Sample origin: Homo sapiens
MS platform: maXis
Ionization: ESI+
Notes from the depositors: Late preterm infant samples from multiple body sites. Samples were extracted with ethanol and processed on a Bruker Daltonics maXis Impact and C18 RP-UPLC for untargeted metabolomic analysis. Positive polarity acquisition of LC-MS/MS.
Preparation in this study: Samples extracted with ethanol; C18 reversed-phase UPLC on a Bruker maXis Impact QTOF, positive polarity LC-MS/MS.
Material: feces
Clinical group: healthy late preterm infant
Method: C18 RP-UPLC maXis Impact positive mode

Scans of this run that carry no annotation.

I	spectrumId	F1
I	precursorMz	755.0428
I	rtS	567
115.077 [35.4]
117.092 [100.0]
157.105 [44.7]
175.136 [44.5]
186.124 [33.6]
233.176 [30.7]
313.198 [31.8]
331.210 [29.0]
371.236 [18.1]
389.252 [69.0]
447.293 [75.1]
505.335 [78.4]
506.339 [27.7]
563.376 [45.9]
564.383 [20.9]
621.421 [53.0]
679.459 [50.1]
737.501 [37.4]
$$$$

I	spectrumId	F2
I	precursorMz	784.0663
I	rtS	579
115.076 [37.7]
117.092 [100.0]
157.104 [57.9]
175.134 [98.1]
184.074 [49.0]
186.125 [51.1]
233.176 [47.7]
389.252 [67.3]
447.292 [87.2]
448.295 [36.0]
505.337 [81.5]
506.346 [30.1]
563.377 [81.2]
621.418 [84.8]
622.424 [30.0]
679.462 [59.4]
737.507 [42.4]
738.508 [30.9]
$$$$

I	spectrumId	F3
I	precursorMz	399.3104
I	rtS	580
115.965 [14.3]
116.972 [7.2]
117.958 [9.7]
133.975 [15.0]
149.983 [5.5]
396.458 [7.6]
397.457 [7.0]
399.309 [100.0]
$$$$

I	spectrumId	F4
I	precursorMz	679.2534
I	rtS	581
243.099 [1.4]
337.105 [47.7]
338.109 [7.6]
339.110 [1.3]
365.137 [100.0]
366.140 [21.7]
367.142 [4.3]
677.492 [1.6]
$$$$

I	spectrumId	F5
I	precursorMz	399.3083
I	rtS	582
115.965 [14.0]
396.455 [11.2]
399.309 [100.0]
$$$$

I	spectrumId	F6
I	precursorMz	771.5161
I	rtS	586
87.047 [5.3]
117.091 [10.2]
157.122 [5.5]
184.072 [10.2]
447.292 [7.0]
749.018 [4.8]
771.518 [100.0]
$$$$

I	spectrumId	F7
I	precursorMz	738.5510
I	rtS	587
184.073 [4.9]
421.240 [1.7]
735.517 [2.0]
736.507 [1.7]
738.550 [100.0]
$$$$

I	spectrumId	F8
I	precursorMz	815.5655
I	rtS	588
117.092 [3.8]
157.104 [3.2]
175.133 [3.6]
184.074 [1.9]
186.124 [5.0]
233.176 [3.2]
331.207 [1.8]
389.251 [4.3]
447.295 [4.5]
505.336 [4.4]
563.378 [5.8]
621.427 [4.4]
634.578 [1.9]
679.458 [4.1]
737.498 [2.6]
738.510 [2.0]
795.540 [1.9]
815.564 [100.0]
$$$$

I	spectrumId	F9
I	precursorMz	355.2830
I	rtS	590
173.014 [5.2]
355.283 [100.0]
$$$$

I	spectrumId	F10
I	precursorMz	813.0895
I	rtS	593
117.092 [82.8]
157.104 [66.5]
175.135 [62.7]
186.126 [31.6]
233.173 [31.0]
244.166 [27.6]
273.189 [28.4]
331.205 [28.6]
389.253 [74.6]
447.296 [100.0]
505.334 [60.8]
563.378 [66.5]
564.374 [40.6]
621.421 [94.8]
634.580 [32.1]
679.465 [59.7]
737.497 [61.1]
795.548 [44.4]
$$$$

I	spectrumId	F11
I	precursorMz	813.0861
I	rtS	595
115.077 [42.6]
117.092 [83.3]
157.105 [45.0]
175.135 [54.1]
186.127 [61.3]
233.173 [50.0]
389.248 [77.7]
445.285 [36.3]
447.295 [84.6]
448.293 [36.8]
503.318 [33.0]
505.337 [72.5]
563.379 [74.2]
564.383 [39.6]
621.420 [100.0]
622.428 [49.7]
679.459 [58.0]
737.499 [60.2]
$$$$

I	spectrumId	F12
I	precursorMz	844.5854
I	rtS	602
115.078 [2.0]
117.093 [5.5]
157.104 [4.5]
157.122 [3.4]
175.133 [3.9]
186.124 [3.6]
215.148 [4.2]
233.176 [2.3]
389.257 [3.5]
447.291 [5.1]
505.338 [5.6]
563.378 [4.7]
621.418 [4.9]
622.419 [1.9]
679.464 [5.1]
737.511 [4.8]
795.552 [2.8]
844.585 [100.0]
$$$$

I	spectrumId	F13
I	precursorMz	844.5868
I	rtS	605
99.082 [2.5]
115.076 [2.4]
117.091 [4.1]
157.120 [2.2]
175.134 [4.0]
186.124 [3.4]
233.174 [3.2]
389.250 [4.9]
447.294 [5.9]
505.335 [5.3]
506.340 [2.8]
563.373 [5.3]
621.414 [4.3]
622.420 [2.9]
679.463 [2.4]
737.502 [3.1]
795.544 [2.4]
844.585 [100.0]
$$$$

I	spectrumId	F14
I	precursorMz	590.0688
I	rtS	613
155.079 [4.7]
249.063 [3.7]
380.238 [3.7]
389.255 [3.8]
505.330 [5.8]
539.275 [3.6]
559.028 [3.4]
590.066 [100.0]
$$$$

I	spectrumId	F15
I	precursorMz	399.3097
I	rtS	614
115.965 [11.8]
117.961 [3.4]
133.975 [6.1]
397.327 [4.0]
399.308 [100.0]
$$$$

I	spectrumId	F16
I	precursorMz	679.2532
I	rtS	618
337.045 [2.2]
337.104 [47.9]
338.108 [5.2]
365.055 [1.4]
365.137 [100.0]
366.078 [1.5]
366.139 [22.9]
367.142 [4.0]
677.481 [1.3]
$$$$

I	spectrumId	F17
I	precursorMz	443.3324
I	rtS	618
177.031 [4.6]
179.069 [5.8]
259.034 [6.6]
333.104 [4.2]
389.173 [4.2]
441.318 [6.3]
443.335 [100.0]
$$$$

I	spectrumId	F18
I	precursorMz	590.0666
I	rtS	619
99.082 [2.8]
117.092 [7.9]
133.088 [3.0]
161.081 [3.1]
203.094 [5.7]
207.015 [2.8]
247.048 [3.4]
249.066 [2.7]
307.107 [3.2]
331.212 [2.5]
365.149 [3.2]
389.253 [6.1]
447.293 [6.6]
481.234 [3.0]
505.336 [5.0]
563.375 [4.1]
587.551 [3.0]
590.067 [100.0]
$$$$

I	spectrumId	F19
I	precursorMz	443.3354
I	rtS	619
179.066 [4.9]
259.035 [4.4]
315.100 [13.1]
333.111 [5.5]
389.171 [8.6]
441.342 [4.8]
443.333 [100.0]
$$$$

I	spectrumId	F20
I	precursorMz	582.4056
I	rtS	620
89.062 [6.6]
117.090 [2.4]
133.086 [3.7]
144.076 [4.5]
177.112 [4.2]
264.266 [2.1]
380.247 [2.8]
380.747 [1.8]
389.247 [4.6]
438.293 [2.8]
447.295 [4.2]
475.992 [1.8]
496.331 [3.2]
505.334 [4.6]
558.015 [6.6]
569.324 [2.3]
582.406 [100.0]
$$$$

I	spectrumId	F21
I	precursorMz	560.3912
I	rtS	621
89.061 [2.4]
133.086 [2.5]
166.092 [2.6]
221.139 [2.9]
377.218 [2.0]
560.390 [100.0]
$$$$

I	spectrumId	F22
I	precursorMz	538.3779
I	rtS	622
115.963 [6.6]
133.087 [7.1]
177.115 [8.1]
250.253 [11.5]
262.254 [32.7]
263.256 [7.5]
280.262 [9.2]
318.792 [16.0]
319.799 [6.8]
336.802 [21.6]
354.814 [14.2]
381.800 [26.8]
408.789 [9.1]
415.813 [7.9]
426.797 [21.5]
471.795 [10.7]
489.807 [11.9]
538.380 [100.0]
$$$$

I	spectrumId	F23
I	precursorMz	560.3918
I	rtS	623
144.077 [4.4]
166.091 [5.2]
177.112 [5.4]
560.392 [100.0]
$$$$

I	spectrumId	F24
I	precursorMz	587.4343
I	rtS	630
79.066 [4.4]
87.045 [12.3]
99.081 [8.1]
108.088 [3.8]
115.076 [9.6]
117.092 [23.8]
157.124 [9.0]
175.133 [15.7]
233.178 [5.9]
267.945 [3.4]
411.358 [3.7]
413.980 [3.7]
455.989 [5.5]
476.000 [10.0]
558.017 [100.0]
559.024 [7.5]
$$$$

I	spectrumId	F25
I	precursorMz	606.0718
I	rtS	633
117.091 [38.7]
174.072 [49.0]
203.094 [87.7]
232.114 [46.0]
313.196 [46.4]
365.144 [32.1]
380.252 [48.3]
389.257 [66.9]
409.262 [50.7]
409.770 [33.8]
429.286 [34.8]
438.286 [42.7]
438.795 [34.4]
439.300 [38.1]
447.293 [100.0]
467.309 [47.3]
505.332 [41.7]
603.456 [35.1]
$$$$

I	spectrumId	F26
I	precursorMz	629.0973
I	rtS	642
117.091 [6.5]
155.078 [2.7]
157.106 [3.8]
174.074 [3.9]
175.133 [2.5]
249.065 [3.4]
371.242 [3.6]
380.243 [2.4]
389.254 [7.1]
409.268 [2.8]
447.293 [6.0]
467.309 [2.8]
496.333 [4.1]
505.340 [7.5]
545.373 [2.3]
563.384 [4.8]
621.421 [5.0]
629.096 [100.0]
$$$$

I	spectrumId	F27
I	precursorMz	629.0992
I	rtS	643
117.092 [3.2]
174.074 [3.5]
203.095 [4.0]
232.116 [3.4]
249.061 [2.9]
261.132 [3.3]
351.227 [4.1]
380.240 [3.1]
389.252 [4.2]
409.264 [4.4]
409.767 [3.0]
438.287 [3.1]
447.292 [6.8]
496.331 [3.8]
505.335 [5.1]
563.376 [5.3]
621.420 [6.9]
629.097 [100.0]
$$$$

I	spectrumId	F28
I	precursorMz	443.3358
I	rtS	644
315.095 [4.8]
333.105 [3.7]
389.172 [8.4]
441.331 [5.3]
443.334 [100.0]
$$$$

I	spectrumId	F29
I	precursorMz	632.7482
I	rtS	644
155.081 [6.5]
174.073 [8.9]
203.092 [3.6]
209.033 [7.6]
247.048 [5.5]
249.064 [4.8]
305.091 [4.5]
307.109 [3.7]
367.144 [3.5]
505.331 [6.0]
563.381 [5.1]
621.416 [5.8]
628.751 [4.0]
629.100 [61.0]
629.432 [100.0]
629.767 [56.1]
630.102 [21.1]
630.441 [6.4]
$$$$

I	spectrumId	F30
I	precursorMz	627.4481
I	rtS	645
117.092 [8.7]
203.094 [7.0]
232.114 [7.2]
313.199 [4.8]
371.237 [6.1]
380.245 [7.7]
389.255 [7.1]
409.272 [5.2]
438.287 [5.9]
447.293 [11.6]
467.311 [6.6]
496.331 [7.0]
505.336 [12.4]
542.011 [5.5]
563.377 [12.3]
621.418 [11.2]
624.033 [100.0]
625.034 [19.2]
$$$$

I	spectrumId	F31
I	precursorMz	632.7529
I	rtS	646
174.072 [12.1]
175.072 [4.4]
203.095 [7.8]
209.031 [8.1]
232.117 [7.9]
247.046 [6.6]
249.064 [8.6]
307.102 [5.5]
481.225 [4.5]
539.268 [7.6]
563.373 [4.9]
621.420 [8.6]
628.752 [4.6]
629.092 [53.9]
629.432 [100.0]
629.763 [46.0]
630.097 [17.8]
630.434 [8.0]
$$$$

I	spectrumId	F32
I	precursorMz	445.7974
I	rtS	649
179.070 [7.8]
259.034 [4.7]
315.096 [8.4]
333.106 [5.0]
389.174 [13.1]
443.334 [100.0]
$$$$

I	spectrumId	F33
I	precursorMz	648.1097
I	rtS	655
117.093 [3.8]
157.123 [3.0]
175.133 [3.5]
337.104 [25.9]
338.107 [3.9]
351.222 [3.0]
380.250 [3.8]
389.251 [7.7]
409.269 [3.9]
438.290 [3.6]
447.293 [7.9]
467.309 [4.9]
467.805 [3.2]
496.329 [4.3]
505.336 [7.5]
563.379 [9.0]
621.418 [7.5]
648.110 [100.0]
$$$$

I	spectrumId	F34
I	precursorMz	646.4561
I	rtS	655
117.090 [29.1]
175.133 [36.9]
233.174 [31.0]
313.197 [29.6]
337.105 [100.0]
380.249 [33.3]
389.248 [48.8]
409.268 [51.6]
438.288 [50.8]
447.293 [44.0]
448.293 [32.9]
467.309 [48.3]
496.331 [29.1]
496.832 [26.7]
505.336 [50.5]
563.379 [42.8]
564.379 [19.4]
621.418 [54.2]
$$$$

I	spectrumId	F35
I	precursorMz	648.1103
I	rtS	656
117.092 [3.5]
175.131 [3.2]
331.212 [3.5]
337.105 [19.2]
380.250 [4.4]
389.251 [6.3]
390.259 [3.1]
409.268 [6.5]
438.290 [4.6]
438.789 [5.0]
447.293 [7.2]
467.312 [3.7]
496.332 [3.3]
496.843 [3.4]
505.336 [7.2]
563.379 [7.0]
621.418 [5.9]
648.110 [100.0]
$$$$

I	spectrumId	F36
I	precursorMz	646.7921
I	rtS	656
117.092 [45.3]
157.106 [35.3]
157.124 [24.7]
174.072 [26.2]
175.133 [35.5]
337.104 [100.0]
389.247 [37.2]
409.271 [46.4]
438.289 [41.8]
447.293 [68.0]
467.312 [33.7]
496.335 [49.0]
496.833 [25.9]
505.336 [65.9]
506.343 [25.8]
525.356 [25.0]
563.375 [45.0]
621.421 [49.3]
$$$$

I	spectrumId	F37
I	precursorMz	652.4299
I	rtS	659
175.070 [6.2]
203.092 [6.0]
247.050 [6.6]
249.059 [8.3]
261.138 [6.2]
307.107 [6.0]
337.107 [100.0]
338.109 [18.0]
481.230 [8.6]
505.337 [13.5]
563.379 [10.2]
597.315 [6.8]
621.419 [9.8]
648.445 [12.8]
648.780 [79.2]
649.114 [75.1]
649.447 [42.0]
649.784 [11.8]
$$$$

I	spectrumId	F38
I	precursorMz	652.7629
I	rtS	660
99.082 [6.2]
174.074 [9.4]
175.133 [6.7]
203.096 [13.6]
209.033 [6.2]
232.110 [8.9]
247.049 [10.4]
249.062 [9.0]
261.138 [6.0]
305.093 [6.4]
337.106 [100.0]
338.110 [19.0]
423.187 [6.0]
505.337 [8.5]
563.377 [13.4]
621.420 [6.7]
649.114 [32.3]
649.445 [27.2]
$$$$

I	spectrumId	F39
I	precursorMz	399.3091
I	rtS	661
95.086 [3.1]
116.972 [5.3]
117.959 [4.4]
133.104 [5.7]
133.976 [7.3]
135.116 [3.1]
147.119 [7.5]
161.134 [3.9]
217.196 [3.1]
373.972 [3.5]
396.422 [22.9]
397.385 [4.2]
397.426 [16.2]
399.309 [100.0]
$$$$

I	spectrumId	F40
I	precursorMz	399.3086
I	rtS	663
115.964 [12.0]
116.972 [6.0]
117.961 [7.9]
133.977 [11.9]
161.131 [3.8]
247.933 [4.7]
288.940 [3.8]
396.376 [6.4]
396.421 [13.5]
397.423 [9.9]
399.310 [100.0]
$$$$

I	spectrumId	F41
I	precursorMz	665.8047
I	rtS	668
115.076 [33.1]
117.091 [100.0]
157.124 [37.6]
215.148 [37.6]
233.176 [36.5]
313.198 [37.6]
351.226 [34.5]
389.249 [40.4]
438.284 [42.1]
447.291 [55.9]
467.315 [51.1]
496.333 [82.5]
496.831 [41.5]
505.334 [73.1]
563.378 [37.0]
621.418 [52.2]
622.423 [38.7]
663.459 [50.6]
$$$$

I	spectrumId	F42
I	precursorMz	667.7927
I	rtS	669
117.092 [3.8]
186.124 [4.9]
313.199 [4.6]
365.150 [4.0]
371.244 [3.8]
380.245 [4.4]
389.251 [7.8]
409.271 [8.3]
438.291 [5.8]
447.293 [6.6]
467.309 [7.2]
467.817 [4.1]
496.328 [4.9]
505.333 [5.3]
525.348 [3.7]
563.378 [8.4]
621.421 [8.6]
667.791 [100.0]
$$$$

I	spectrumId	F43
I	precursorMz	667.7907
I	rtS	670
115.077 [3.6]
117.091 [2.9]
175.131 [2.5]
313.196 [2.5]
380.247 [4.8]
389.248 [6.8]
409.268 [7.9]
438.289 [3.4]
447.296 [4.8]
467.311 [4.4]
467.813 [5.0]
496.333 [5.5]
505.336 [5.1]
563.373 [7.3]
564.379 [2.6]
621.420 [6.1]
622.421 [3.0]
667.793 [100.0]
$$$$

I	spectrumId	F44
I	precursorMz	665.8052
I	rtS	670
99.082 [26.2]
117.092 [29.1]
175.134 [27.6]
313.199 [21.9]
351.224 [34.5]
380.250 [46.5]
389.249 [62.8]
409.268 [56.4]
409.767 [23.6]
438.290 [64.7]
447.293 [100.0]
467.312 [49.7]
467.810 [24.4]
496.331 [30.2]
505.328 [52.2]
563.374 [39.5]
621.419 [68.4]
663.465 [28.3]
$$$$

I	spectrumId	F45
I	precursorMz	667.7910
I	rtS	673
117.091 [4.8]
175.134 [3.4]
186.125 [2.9]
351.225 [3.0]
380.249 [4.6]
389.251 [5.5]
409.266 [6.0]
409.772 [3.0]
438.290 [5.3]
438.789 [5.7]
447.293 [8.0]
467.309 [5.1]
467.812 [2.8]
496.336 [3.4]
505.335 [6.7]
563.378 [7.6]
621.415 [5.5]
667.791 [100.0]
$$$$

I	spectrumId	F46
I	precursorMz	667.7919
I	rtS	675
117.092 [6.6]
175.132 [4.8]
233.175 [2.6]
313.200 [3.6]
351.222 [2.7]
380.249 [5.7]
389.252 [6.3]
409.266 [5.4]
438.290 [6.5]
447.293 [7.5]
467.310 [4.8]
496.335 [3.9]
496.832 [2.9]
505.333 [6.3]
563.378 [7.1]
564.382 [2.9]
621.417 [5.8]
667.793 [100.0]
$$$$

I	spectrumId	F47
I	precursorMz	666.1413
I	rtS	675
117.091 [57.8]
175.133 [43.4]
186.126 [38.3]
233.173 [42.1]
313.200 [46.6]
380.246 [66.3]
389.250 [84.9]
409.265 [61.4]
438.287 [72.6]
438.792 [36.6]
447.291 [91.5]
467.310 [94.1]
467.811 [56.7]
496.332 [67.4]
505.333 [100.0]
525.348 [39.0]
563.374 [73.5]
621.422 [87.2]
$$$$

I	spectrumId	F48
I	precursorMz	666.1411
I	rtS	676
117.092 [77.9]
175.134 [45.1]
186.125 [50.0]
313.199 [31.8]
380.247 [65.3]
389.249 [83.0]
409.269 [55.6]
438.289 [72.3]
438.785 [40.5]
447.297 [100.0]
467.310 [52.2]
467.813 [33.7]
496.330 [61.3]
505.334 [89.3]
525.350 [46.2]
563.377 [55.7]
621.417 [75.0]
622.425 [41.9]
$$$$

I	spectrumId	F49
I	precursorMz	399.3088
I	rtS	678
115.964 [16.2]
116.973 [11.4]
117.963 [6.7]
149.987 [4.0]
397.298 [3.9]
399.308 [100.0]
$$$$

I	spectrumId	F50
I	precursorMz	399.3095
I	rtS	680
115.965 [12.9]
116.974 [4.6]
117.960 [6.5]
133.973 [3.9]
147.120 [3.6]
149.984 [4.2]
191.144 [4.4]
248.071 [3.4]
352.682 [17.8]
353.176 [5.9]
353.673 [4.4]
397.297 [3.1]
399.309 [100.0]
$$$$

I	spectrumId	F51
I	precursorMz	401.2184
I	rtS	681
115.965 [25.0]
116.972 [8.7]
117.961 [15.2]
118.969 [5.5]
126.970 [6.7]
133.976 [9.0]
135.971 [7.0]
149.987 [11.6]
191.144 [9.7]
248.069 [8.2]
262.051 [5.8]
264.105 [14.1]
344.662 [6.7]
352.680 [16.7]
353.180 [19.6]
353.680 [16.2]
373.964 [5.6]
399.307 [100.0]
$$$$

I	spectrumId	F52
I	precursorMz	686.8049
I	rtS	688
117.093 [4.6]
175.135 [4.7]
380.751 [3.3]
389.245 [5.8]
409.268 [5.8]
409.766 [3.0]
447.289 [9.5]
448.298 [3.0]
467.313 [4.7]
467.817 [3.2]
496.836 [3.1]
505.336 [3.4]
525.350 [3.0]
554.369 [3.2]
563.377 [4.4]
621.420 [7.9]
679.463 [6.1]
686.806 [100.0]
$$$$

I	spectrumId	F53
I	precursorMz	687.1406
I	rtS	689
99.080 [3.1]
117.092 [5.0]
175.134 [3.8]
371.240 [4.7]
380.247 [4.8]
389.252 [5.9]
409.268 [9.4]
439.293 [2.9]
447.293 [5.8]
467.310 [4.1]
467.814 [3.9]
496.327 [4.8]
505.337 [6.1]
525.355 [2.9]
563.383 [3.6]
621.420 [5.9]
679.460 [6.0]
687.140 [100.0]
$$$$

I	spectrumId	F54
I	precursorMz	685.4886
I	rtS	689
117.092 [79.2]
157.104 [41.8]
186.125 [33.9]
351.226 [35.3]
380.248 [37.7]
380.750 [34.9]
389.253 [49.0]
409.268 [82.6]
409.767 [38.0]
438.289 [100.0]
447.296 [69.7]
448.295 [35.1]
467.312 [88.5]
496.326 [34.4]
505.333 [76.6]
563.377 [68.5]
621.419 [79.2]
679.460 [90.7]
$$$$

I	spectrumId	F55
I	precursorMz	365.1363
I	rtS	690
243.100 [10.3]
365.137 [100.0]
$$$$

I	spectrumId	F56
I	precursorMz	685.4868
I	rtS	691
117.091 [51.6]
175.133 [42.3]
331.209 [36.7]
351.227 [37.0]
380.247 [49.4]
389.251 [63.3]
409.268 [55.2]
438.292 [67.1]
438.793 [43.4]
447.295 [100.0]
467.310 [58.0]
496.333 [62.1]
505.336 [49.9]
525.345 [35.4]
563.376 [60.7]
621.420 [72.4]
679.465 [94.3]
680.459 [46.9]
$$$$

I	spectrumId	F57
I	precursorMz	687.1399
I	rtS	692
117.092 [3.8]
175.135 [3.2]
186.124 [3.7]
313.198 [2.5]
380.249 [4.3]
389.250 [6.0]
409.266 [5.1]
438.291 [5.7]
438.790 [2.6]
447.292 [7.4]
467.309 [5.0]
496.331 [4.2]
505.336 [5.5]
563.375 [3.8]
621.423 [4.7]
679.462 [6.4]
680.464 [3.4]
687.139 [100.0]
$$$$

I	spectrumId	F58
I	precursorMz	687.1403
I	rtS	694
117.092 [4.7]
313.200 [3.3]
351.227 [3.2]
380.248 [4.2]
389.252 [4.3]
409.267 [5.5]
438.292 [4.1]
438.791 [3.4]
447.291 [6.7]
467.308 [5.1]
496.330 [4.2]
505.333 [5.9]
525.350 [3.0]
554.375 [3.0]
563.377 [4.5]
621.419 [7.3]
679.458 [5.6]
687.139 [100.0]
$$$$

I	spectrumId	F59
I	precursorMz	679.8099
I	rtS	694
117.090 [18.6]
175.134 [16.8]
337.105 [53.9]
365.136 [100.0]
366.141 [24.3]
380.248 [12.5]
389.250 [14.0]
409.268 [14.0]
409.769 [10.9]
438.288 [13.8]
438.790 [11.7]
447.291 [21.8]
467.315 [14.7]
496.328 [9.8]
496.832 [12.2]
505.341 [21.4]
563.375 [9.1]
621.419 [10.2]
$$$$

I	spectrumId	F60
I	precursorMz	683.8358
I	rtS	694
117.092 [55.5]
175.135 [40.9]
366.142 [50.1]
380.245 [59.6]
380.751 [46.7]
389.253 [75.1]
409.267 [88.1]
409.769 [41.9]
438.288 [64.9]
447.295 [81.7]
467.315 [66.0]
467.814 [55.3]
496.331 [84.1]
505.337 [67.6]
525.356 [51.3]
563.378 [59.4]
621.420 [73.6]
679.462 [100.0]
$$$$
